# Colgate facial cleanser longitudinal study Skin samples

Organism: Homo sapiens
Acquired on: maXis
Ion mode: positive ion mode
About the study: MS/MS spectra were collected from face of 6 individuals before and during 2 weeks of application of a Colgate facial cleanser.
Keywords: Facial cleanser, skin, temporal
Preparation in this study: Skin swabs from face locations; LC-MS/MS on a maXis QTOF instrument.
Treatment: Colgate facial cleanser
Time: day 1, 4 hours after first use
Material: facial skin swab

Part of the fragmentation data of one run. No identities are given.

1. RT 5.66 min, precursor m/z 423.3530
>30% | 320.3270, 320.2985
10-30% | 199.1907
<10% | 322.1458, 321.3207, 321.2634, 265.2414, 173.1429, 155.0903, 126.1009, 125.0932, 105.0723, 98.9827, 79.0508

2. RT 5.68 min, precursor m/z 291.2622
>30% | 248.2385, 231.2171, 175.1547, 149.1284, 147.1215, 141.1013, 123.1172, 121.1039, 109.1025, 107.0840, 98.0921
10-30% | 274.2270, 107.0943, 81.0654

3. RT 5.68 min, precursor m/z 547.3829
>30% | 545.4006, 545.3510, 545.3011, 375.1872, 187.0394, 163.1111
10-30% | 527.3215, 449.2583, 435.3432, 403.2405, 243.1157, 201.1090, 191.1699, 160.1027

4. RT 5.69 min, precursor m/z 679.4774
>30% | 677.4263, 677.3707, 676.3852, 637.3663, 306.1517, 271.2216, 251.1694, 239.1942, 223.1156, 215.1150, 207.1654, 177.0964, 163.0611, 133.0729

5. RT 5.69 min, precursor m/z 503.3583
>30% | 501.4026, 501.3580, 501.3177, 485.3317, 469.3863, 468.3792, 441.3214, 361.2156, 345.1949, 183.1636, 177.1473, 177.1180, 170.1130, 151.0727

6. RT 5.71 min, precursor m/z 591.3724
>30% | 589.3788, 589.3229, 588.4514, 351.2351, 331.1844, 295.1282, 281.2088, 275.1403, 239.1163, 211.1236, 190.1762, 165.0865, 143.1027, 84.0889

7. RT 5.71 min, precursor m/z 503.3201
>30% | 501.3383, 501.3086, 486.3285, 351.2549, 346.2125, 311.2137, 277.2046, 233.1584, 223.1154, 189.1119, 187.1537, 181.1286, 111.0801, 93.0700

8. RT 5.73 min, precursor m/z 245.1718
>30% | 217.1436, 171.1500, 171.1107
10-30% | 226.1064, 204.1259, 198.2037, 181.1303, 172.1460, 153.0916, 125.1001, 124.0874, 117.0634, 93.0688
<10% | 97.1034

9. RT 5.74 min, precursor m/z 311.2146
>30% | 293.2144
10-30% | 309.1936, 295.2212, 291.2166, 291.1979, 211.1339, 207.1034, 195.0462, 139.1110, 103.0461, 93.0686, 86.1058
<10% | 207.1714, 95.0870

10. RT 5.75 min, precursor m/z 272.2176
>30% | 272.2185, 90.0531
<10% | 270.3014, 255.2262, 237.2060, 183.1785, 171.1328, 159.1124, 123.0828, 122.0921, 100.0708, 95.0875, 91.0590, 81.0643

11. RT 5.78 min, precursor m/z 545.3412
>30% | 543.3517, 543.2693, 542.3622, 529.3116, 473.2454, 405.2793, 362.2385, 273.2290, 273.1804, 265.1135, 239.0006, 237.1155, 192.1519, 90.0513

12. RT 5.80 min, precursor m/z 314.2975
>30% | 296.2944
10-30% | 314.3003, 297.2901, 149.0563, 117.0502
<10% | 311.1082, 221.1912, 197.1924, 188.0921, 187.0640, 179.1936, 109.0998, 93.0644, 83.0858

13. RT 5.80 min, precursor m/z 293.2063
>30% | 291.1904, 277.2186, 276.2135, 275.2136, 253.0884, 251.1508, 192.1098, 181.1328, 169.1213, 165.0889, 164.1064, 153.0948, 137.1305, 109.0642

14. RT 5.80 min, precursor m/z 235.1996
>30% | 217.1943, 161.1271, 151.1516
10-30% | 219.2038, 192.1799, 165.1293, 138.1390, 138.0965, 137.1332, 121.0954, 107.0829, 95.0819, 93.0657
<10% | 147.1077

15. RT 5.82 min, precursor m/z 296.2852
>30% | 279.2498, 257.2492, 255.2541, 255.2071, 235.2071, 210.2355, 183.1271, 171.0817, 145.1005, 134.0861, 123.0818, 97.1049, 97.0691, 82.0775

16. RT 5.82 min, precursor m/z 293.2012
>30% | 291.2072, 275.2132, 271.0794, 237.1630, 229.2122, 215.1895, 209.1431, 189.1720, 180.0870, 179.1312, 133.0896, 107.0905, 97.0887, 93.0616

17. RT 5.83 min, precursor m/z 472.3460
>30% | 472.3503, 236.1573
10-30% | 455.4719, 454.3316, 435.2995, 384.1863, 277.2129, 236.1282, 207.1552, 189.0940, 173.0967, 154.0975, 111.1075, 109.0979

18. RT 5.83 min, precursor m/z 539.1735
>30% | 537.3137, 503.3087, 319.1846, 223.1546, 217.1901, 201.1461, 193.1484, 179.1001, 179.0734, 171.0933, 161.1164, 155.0958, 123.0714, 93.0744

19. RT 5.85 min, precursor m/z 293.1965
>30% | 291.1776, 275.2307, 275.1919, 275.1717, 273.1704, 249.2259, 235.1550, 179.1039, 177.1395, 150.0802, 139.1057, 119.0783, 117.0540, 97.0555

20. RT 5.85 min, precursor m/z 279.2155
>30% | 279.2161, 138.1248, 109.0936
10-30% | 277.2568, 243.2006, 195.1838, 193.1641, 151.1448, 150.0869, 141.0872, 123.0786, 107.1109, 105.0566, 81.0767

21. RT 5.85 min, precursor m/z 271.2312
>30% | 253.2044, 236.2051, 235.1962, 217.1898
10-30% | 254.2234, 252.1894, 229.2176, 194.1868, 179.1360, 149.1194, 147.1125, 137.1230, 133.0836, 95.0846

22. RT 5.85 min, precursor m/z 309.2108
>30% | 291.1972, 165.0837
10-30% | 307.1692, 292.2117, 273.2421, 227.1258, 219.0990, 217.1785, 196.1320, 183.0741, 165.1622, 99.0403, 95.0797, 93.0626

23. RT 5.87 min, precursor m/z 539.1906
>30% | 539.1877
<10% | 537.3497, 425.2673, 355.2390, 348.2213, 331.1938, 283.2170, 279.0743, 253.1414, 247.2110, 107.0893, 105.0785, 95.0933, 91.0584

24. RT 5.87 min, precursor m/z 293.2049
>30% | 291.1964, 277.2448, 275.2054, 273.1851, 237.2175, 224.8947, 221.2070, 215.1844, 193.1245, 191.1493, 161.1375, 127.0770, 97.0659
10-30% | 111.0791

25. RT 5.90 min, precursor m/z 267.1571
>30% | 251.1916, 213.1824, 188.1229, 184.1555, 171.1531, 165.1353, 135.0986, 125.0464, 123.1173, 111.1101, 109.1115, 98.0996, 97.1092, 81.0734

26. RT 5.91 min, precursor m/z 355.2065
>30% | 107.0736
10-30% | 353.2188, 275.2648, 263.2775, 261.2336, 245.2175, 190.1700, 187.0506, 121.0687, 119.0918, 89.0606
<10% | 297.2443, 195.1447, 108.0769

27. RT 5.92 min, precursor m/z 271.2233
>30% | 254.2405, 253.2238, 251.2091, 225.2161, 195.1817, 171.1459, 151.1450, 147.1205, 139.1148, 138.1264, 123.1089, 111.1106, 109.1056, 97.0934

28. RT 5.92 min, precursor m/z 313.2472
>30% | 296.2839, 295.2164, 249.2475, 205.1838, 204.2059, 203.1128, 182.1647, 170.1092, 149.0739, 149.0549, 109.1164, 109.0939, 105.0320, 97.0914

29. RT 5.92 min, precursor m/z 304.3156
>30% | 288.2247, 287.0108, 279.2621, 269.2216, 255.1685, 247.1865, 221.1958, 212.2239, 206.1793, 204.1845, 136.1089, 132.0599, 121.1131, 91.0605

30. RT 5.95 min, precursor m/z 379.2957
>30% | 239.1426, 133.0924, 127.1199
10-30% | 377.1790, 358.6971, 350.2031, 256.1234, 240.1782, 239.1968, 239.0864, 206.0706, 177.1104, 89.0858, 89.0708

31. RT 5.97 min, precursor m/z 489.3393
>30% | 487.3722, 487.3332, 487.3055, 471.3252, 469.4101, 469.3279, 419.1742, 297.1082, 201.1622, 187.1487, 166.1021, 151.1184, 135.0808, 111.0833

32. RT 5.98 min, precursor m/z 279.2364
>30% | 195.1367, 137.1386, 123.1227, 109.1053, 95.0872
10-30% | 261.2122, 243.2266, 223.1790, 209.1651, 187.1496, 151.1528, 135.1206, 97.1039, 81.0715

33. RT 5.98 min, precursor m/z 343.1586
>30% | 163.0759
10-30% | 164.0806, 105.0298
<10% | 295.2335, 276.2867, 187.1595, 106.0395, 105.0793, 83.0502

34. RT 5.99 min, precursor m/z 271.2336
>30% | 253.2114, 253.1796, 238.1500, 235.2026, 218.2072, 211.1531, 206.1962, 197.1345, 135.1212, 125.1301, 125.0981, 105.0680, 99.0784, 97.0642

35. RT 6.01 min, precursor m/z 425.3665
>30% | 322.3073
10-30% | 323.3098
<10% | 423.3504, 353.2381, 324.3378, 324.3046, 283.1740, 253.1160, 181.9849, 133.0826, 95.0750

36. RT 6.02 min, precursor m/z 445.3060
>30% | 445.3056, 443.2600, 363.3082
10-30% | 443.3524, 429.3183, 427.2856, 425.3143, 364.2801, 269.1569, 257.2432, 223.1242, 195.1212, 181.1157, 155.1455

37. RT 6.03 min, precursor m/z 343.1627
>30% | 163.0773
10-30% | 341.2694, 315.1712, 307.2084, 296.3125, 293.1714, 289.1560, 193.1171, 175.1506, 165.0768, 135.0829, 107.0984, 105.0334, 101.0288

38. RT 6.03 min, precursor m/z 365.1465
>30% | 363.2804, 363.2502, 363.2107, 347.2595, 347.1881, 345.1971, 341.1444, 244.2192, 195.1109, 189.1905, 165.0884, 142.1494, 134.0966, 99.0414

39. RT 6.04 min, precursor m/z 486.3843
>30% | 313.2618, 236.1670, 236.1386
10-30% | 471.3521, 401.1415, 358.2005, 350.1559, 314.2531, 283.1704, 257.2147, 224.1900, 214.1814, 151.1054, 125.0934

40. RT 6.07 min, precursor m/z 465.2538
>30% | 385.2922
10-30% | 465.2492, 386.2965
<10% | 463.2726, 463.2416, 412.2910, 364.2186, 343.2455, 307.2758, 239.1691, 184.0866, 125.0701, 123.0839, 107.0868

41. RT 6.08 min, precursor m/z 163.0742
>30% | 163.0716, 105.0316
<10% | 106.0316, 91.0572, 77.0348

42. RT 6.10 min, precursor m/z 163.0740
>30% | 163.0727, 105.0314
<10% | 106.0379

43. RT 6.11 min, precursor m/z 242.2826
>30% | 207.1513, 202.1846, 201.1880, 182.1723, 119.0764, 95.0954, 85.1115
10-30% | 220.1732, 165.1600, 163.1274, 147.1255, 125.1082, 109.0949

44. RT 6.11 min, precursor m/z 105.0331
>30% | 105.0357
10-30% | 95.0396
<10% | 95.0578, 77.0367

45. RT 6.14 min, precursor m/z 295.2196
>30% | 277.2314, 277.1943
10-30% | 295.2198, 278.2332, 278.1902, 179.1546
<10% | 259.2190, 241.2117, 171.1058, 167.1086, 151.1028, 147.1227, 99.0883, 93.0780

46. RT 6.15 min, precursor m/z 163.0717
>30% | 163.0734, 105.0314
<10% | 106.0343, 106.0114, 102.1064

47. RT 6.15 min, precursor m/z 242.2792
>30% | 207.0872, 201.1775, 183.1449, 167.1226, 151.1054, 123.1008, 109.0872
10-30% | 223.2187, 183.1850

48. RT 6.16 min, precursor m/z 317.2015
>30% | 299.2448, 280.1838, 261.0126, 257.1668, 217.1687, 203.1357, 199.0972, 155.0978, 149.0557, 149.0336, 110.0786, 97.0641, 93.0773
10-30% | 281.2207

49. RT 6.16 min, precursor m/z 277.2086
>30% | 261.2079, 259.1886, 234.1390, 217.1534, 214.9876, 189.1400, 189.1082, 187.1003, 165.0759, 161.1301, 149.0929, 135.0824, 107.0764, 93.0595

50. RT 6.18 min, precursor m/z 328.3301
>30% | 310.2978, 211.1910, 104.0620
10-30% | 281.2269, 280.2770, 203.1302, 193.1803, 177.0840, 117.0392, 113.0512, 110.1102, 105.0272, 103.0387, 97.0940

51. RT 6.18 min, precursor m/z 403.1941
>30% | 163.0670
10-30% | 164.0729, 105.0275
<10% | 385.1304, 343.1256, 341.2438, 243.1092, 222.1236, 195.0950, 187.0885, 167.1104, 165.0799, 107.0760, 106.0299

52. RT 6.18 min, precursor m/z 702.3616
>30% | 365.1265, 343.1426, 163.0642
<10% | 366.1208, 361.2388, 361.1469, 360.1839, 360.1536, 344.1631, 344.1277, 305.2318, 243.0894, 165.0780, 164.0754

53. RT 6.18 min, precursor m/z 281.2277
>30% | 263.2481, 263.2200, 245.2180, 237.2065, 221.2095, 139.1390, 97.0971, 95.0819, 83.0786
10-30% | 279.2198, 279.1679, 189.1623, 164.1149, 133.0917

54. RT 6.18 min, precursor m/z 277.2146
>30% | 277.2131
10-30% | 217.1672, 215.0294, 207.1199, 181.1306, 177.1473, 173.1251, 165.1268, 151.1144, 147.1110, 133.0985, 95.0831, 93.0695, 91.0441

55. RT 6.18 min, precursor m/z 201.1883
>30% | 164.1436, 159.1046, 149.1294, 145.1136, 117.0833, 109.1002, 101.0530, 95.0818
10-30% | 98.0583

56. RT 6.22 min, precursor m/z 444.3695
>30% | 444.3753
10-30% | 382.1392, 219.1745
<10% | 426.3311, 409.3550, 389.2945, 351.2564, 278.1884, 263.2121, 225.1792, 194.1601, 137.1254, 97.1015, 91.0605

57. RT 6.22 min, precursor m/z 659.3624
>30% | 365.1375
10-30% | 561.3986, 366.1386
<10% | 657.4185, 657.3577, 641.4451, 639.4299, 510.3373, 367.1672, 367.1342, 366.1004, 363.2526, 317.2267, 183.2184

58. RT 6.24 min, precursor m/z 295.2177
>30% | 277.2157
10-30% | 295.2196, 293.2115, 278.2135
<10% | 279.2231, 249.2192, 241.1923, 189.1117, 181.1252, 161.1313, 151.1094, 95.0478, 93.0628, 83.0480

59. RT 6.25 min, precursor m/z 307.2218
>30% | 305.2567, 305.1898, 305.1584, 291.2110, 287.2359, 277.2016, 271.1821, 263.1807, 260.2271, 229.2071, 203.1425, 200.1036, 175.1647, 125.0966

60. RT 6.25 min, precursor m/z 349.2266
>30% | 349.2250
10-30% | 347.3014, 347.1524, 313.2299, 275.1738, 263.2380, 223.1725, 222.0809, 208.1913, 207.1760, 175.1059, 173.1401, 163.0745, 153.0530

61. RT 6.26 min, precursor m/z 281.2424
>30% | 279.2052, 279.1654, 264.2579, 263.2388, 263.2180, 245.2460, 245.2007, 193.1519, 179.1606, 107.0823, 97.1057, 97.0918
10-30% | 165.1394, 137.1256

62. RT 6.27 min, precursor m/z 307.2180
>30% | 305.2063, 291.2617, 291.1874, 285.0727, 280.0132, 277.1985, 251.1944, 227.1752, 203.1280, 175.1136, 161.0963, 149.1068, 135.1111, 95.0815

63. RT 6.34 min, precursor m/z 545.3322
>30% | 545.3350
<10% | 543.3781, 527.3496, 487.3293, 487.2988, 364.1868, 363.1973, 363.1636, 243.2199, 231.1333, 206.1217, 175.1076, 173.1280, 163.0755

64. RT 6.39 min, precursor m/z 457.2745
>30% | 455.3331, 321.2415, 275.1097, 265.2470, 167.1060, 121.0941
10-30% | 423.3354, 329.2011, 235.1565, 229.1748, 198.1220, 177.1188, 159.1081, 127.1073

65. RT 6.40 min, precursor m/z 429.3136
>30% | 429.3077, 324.3214
10-30% | 427.3712, 326.3199, 325.3189, 310.2707
<10% | 427.4095, 427.2338, 350.3122, 309.3056, 309.2685, 217.1873, 157.0975, 95.0440

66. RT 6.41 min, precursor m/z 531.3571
>30% | 531.3613
10-30% | 529.3571, 513.3214, 473.2724, 445.2308, 389.2502, 375.2198, 319.2167, 297.1463, 265.1783, 227.1270, 199.1629, 147.1153, 133.0772

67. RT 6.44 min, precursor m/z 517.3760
>30% | 517.3684, 515.3659
10-30% | 125.0944
<10% | 515.2965, 479.3958, 373.2621, 321.2426, 263.1999, 227.1289, 224.1149, 177.1091, 128.0763, 127.1538, 89.0574

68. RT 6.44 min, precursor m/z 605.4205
>30% | 605.4296
10-30% | 603.3616, 602.3770, 307.2315, 177.1036
<10% | 431.2877, 337.2289, 323.2632, 319.2285, 293.2196, 222.1656, 220.1148, 120.0159, 115.0534

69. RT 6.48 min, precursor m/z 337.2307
>30% | 337.2314
10-30% | 291.1918
<10% | 325.2648, 317.2074, 303.2201, 278.1325, 273.1765, 245.1828, 193.1171, 183.1001, 157.0422, 153.1254, 113.1249, 93.0692

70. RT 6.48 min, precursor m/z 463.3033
>30% | 461.3235, 416.2656, 333.1844, 291.2210, 275.2151, 233.1700, 227.1996, 222.1323, 205.1574, 183.1021, 132.0739, 125.1281, 98.9845, 89.0614

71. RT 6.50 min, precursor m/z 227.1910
>30% | 209.1804, 191.1726
10-30% | 210.1855, 192.1736, 189.0075, 185.0595, 149.0555, 139.1142, 115.0704, 110.1018, 109.0960, 108.0828, 99.1110, 95.0812

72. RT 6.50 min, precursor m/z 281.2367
>30% | 265.2404, 263.2471, 263.2213, 245.2251, 211.1506, 185.1943, 181.1991, 181.1460, 179.1361, 177.1279, 161.1260, 153.1250, 109.0991, 107.0713

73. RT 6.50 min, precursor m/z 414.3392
>30% | 414.3431
10-30% | 356.2794, 307.2473, 257.1497, 241.1280, 229.2068, 213.1693, 173.1237, 159.1099, 127.1200, 121.0718, 119.0848, 113.0583, 85.0237

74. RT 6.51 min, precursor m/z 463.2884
>30% | 461.2978, 461.2548, 444.2854, 427.2476, 401.2903, 384.2573, 288.1436, 281.1535, 273.1791, 252.1273, 236.1196, 133.0923, 113.0661, 99.1079

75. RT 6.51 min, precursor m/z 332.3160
>30% | 332.3202
10-30% | 240.2647
<10% | 314.2724, 298.2120, 249.2106, 247.2009, 242.2626, 240.2322, 239.2464, 195.1930, 173.1167, 149.0412, 105.0310, 95.0860

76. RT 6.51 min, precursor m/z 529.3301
>30% | 527.3534, 527.2751, 451.3127, 414.2542, 413.2471, 377.1802, 365.7156, 333.2467, 305.1880, 245.1431, 239.1066, 187.1283, 177.0886, 133.0780

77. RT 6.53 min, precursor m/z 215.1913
>30% | 215.1919
<10% | 197.1779, 195.1702, 179.1736, 163.1382, 159.1338, 117.0877, 111.1130, 109.0983, 107.0841, 107.0616, 103.0699, 101.0574, 95.0825

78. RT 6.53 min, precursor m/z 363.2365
>30% | 363.2330
<10% | 361.2253, 361.1890, 340.1856, 285.2326, 281.2322, 235.1885, 217.1111, 179.0867, 169.0957, 163.0692, 145.0908, 107.0647, 89.0574

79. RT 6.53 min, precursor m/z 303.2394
>30% | 285.2318, 211.1956
10-30% | 286.2325, 212.1953, 95.0832
<10% | 259.1987, 247.2126, 234.1090, 229.2076, 193.1835, 125.1231, 111.1099, 97.0978, 81.0712

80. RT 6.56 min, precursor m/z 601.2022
>30% | 601.2054
10-30% | 381.0946, 233.0775
<10% | 599.3442, 598.4567, 581.4370, 480.1754, 479.1732, 382.0938, 365.2444, 363.2565, 317.2056, 307.2244, 177.1106

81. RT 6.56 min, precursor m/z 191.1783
>30% | 191.1815
10-30% | 93.0672
<10% | 184.8145, 172.1311, 149.1235, 135.1152, 111.1129, 107.0921, 95.0855, 81.0698

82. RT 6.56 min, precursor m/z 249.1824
>30% | 249.1864
10-30% | 191.0716, 107.0827
<10% | 227.0963, 225.1499, 191.1472, 153.0291, 99.0421

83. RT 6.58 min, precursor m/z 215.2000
>30% | 215.1974
10-30% | 109.1028, 83.0484
<10% | 213.1679, 195.1719, 180.1944, 179.1735, 159.1343, 137.1346, 125.0905, 123.1194, 117.0858, 95.0853, 89.0585

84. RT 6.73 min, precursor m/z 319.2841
>30% | 319.2794, 317.2057, 299.2568, 151.0956, 133.0858, 89.0583
10-30% | 295.2278, 227.2332, 217.1643, 190.1342, 165.1116, 151.1466, 123.0833, 81.0688

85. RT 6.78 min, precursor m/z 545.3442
>30% | 545.3407, 329.2070
10-30% | 543.3345, 371.2172, 330.2129
<10% | 486.3557, 387.2541, 372.2243, 369.2412, 343.2246, 319.1939, 303.1937, 255.2319, 243.1662

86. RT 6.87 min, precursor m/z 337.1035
>30% | 337.1011
10-30% | 293.2067
<10% | 335.2473, 335.2120, 335.1808, 297.2332, 261.1656, 192.1347, 181.1584, 181.0279, 173.1245, 169.1539, 167.0992, 149.0202

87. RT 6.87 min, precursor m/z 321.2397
>30% | 321.2371
<10% | 294.3671, 275.1955, 217.1424, 205.1282, 197.1212, 178.1297, 177.1301, 145.0903, 139.0780, 127.0774, 119.0850, 92.0611, 91.0590

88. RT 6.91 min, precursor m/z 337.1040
>30% | 337.1047
<10% | 335.2984, 335.2227, 329.2149, 321.2661, 313.1508, 296.2376, 293.1940, 292.1967, 291.1996, 229.2025, 223.1991, 217.0381, 191.0908

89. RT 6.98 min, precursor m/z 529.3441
>30% | 529.3425
10-30% | 527.3937, 527.3311, 313.2126
<10% | 527.4416, 526.4439, 510.4174, 509.4054, 487.2934, 413.2579, 387.2464, 355.2300, 319.1325, 297.1814

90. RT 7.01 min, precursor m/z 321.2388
>30% | 321.2355
10-30% | 319.2160, 275.1974
<10% | 303.2704, 277.2113, 261.2236, 237.1809, 229.1852, 217.1442, 177.1321, 141.0853, 135.1189, 127.0754, 91.0558

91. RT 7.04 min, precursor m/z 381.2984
>30% | 381.2938, 290.2552, 289.2533, 271.2417
10-30% | 379.2768, 379.2409, 272.2474, 233.1859, 191.1838, 191.1405, 177.1611, 151.1460, 111.1107, 97.0608
